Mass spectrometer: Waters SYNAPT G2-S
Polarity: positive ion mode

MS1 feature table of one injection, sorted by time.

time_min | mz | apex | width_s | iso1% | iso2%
6.43 | 293.132 | 4.1e3 | 20 | - | -
6.43 | 529.254 | 4.0e3 | 29 | - | -
6.43 | 119.084 | 3.4e3 | 74 | - | -
6.43 | 181.084 | 3.1e3 | 17 | - | -
6.43 | 415.187 | 2.4e3 | 34 | - | -
6.43 | 441.167 | 2.4e3 | 16 | - | -
6.51 | 354.096 | 2.6e5 | 17 | 16 | -
6.51 | 274.140 | 1.4e5 | 17 | - | -
6.51 | 356.239 | 6.5e4 | 22 | 20 | -
6.51 | 296.122 | 5.2e4 | 16 | - | -
6.51 | 344.239 | 1.6e4 | 25 | - | -
6.51 | 413.172 | 1.6e4 | 17 | 18 | -
6.51 | 435.193 | 6.9e3 | 17 | - | -
6.51 | 189.052 | 6.1e3 | 16 | - | -
6.51 | 237.182 | 5.7e3 | 20 | - | -
6.51 | 237.145 | 5.0e3 | 25 | - | -
6.51 | 400.264 | 4.7e3 | 20 | - | -
6.51 | 201.161 | 3.8e3 | 17 | - | -
6.51 | 463.263 | 2.6e3 | 66 | - | -
6.57 | 231.139 | 4.3e4 | 17 | - | -
6.57 | 302.171 | 3.6e4 | 17 | - | -
6.57 | 153.126 | 2.4e4 | 17 | - | -
6.57 | 135.116 | 1.4e4 | 17 | - | -
6.57 | 344.184 | 8.8e3 | 20 | - | -
6.57 | 490.200 | 4.5e3 | 22 | - | -
6.57 | 389.114 | 4.1e3 | 20 | - | -
6.57 | 437.172 | 3.6e3 | 25 | - | -
6.57 | 107.085 | 3.4e3 | 17 | - | -
6.57 | 391.203 | 2.7e3 | 17 | - | -
6.57 | 277.175 | 2.5e3 | 25 | - | -
6.57 | 314.172 | 2.4e3 | 25 | - | -
6.65 | 549.258 | 4.3e3 | 32 | - | -
6.65 | 221.151 | 2.7e3 | 61 | - | -
6.65 | 521.227 | 2.5e3 | 20 | - | -
6.71 | 314.229 | 7.6e5 | 17 | 15 | -
6.71 | 213.144 | 1.9e4 | 12 | - | -
6.71 | 453.202 | 9.3e3 | 29 | - | -
6.71 | 321.175 | 8.8e3 | 17 | - | -
6.71 | 299.195 | 8.1e3 | 20 | - | -
6.71 | 277.139 | 6.4e3 | 17 | - | -
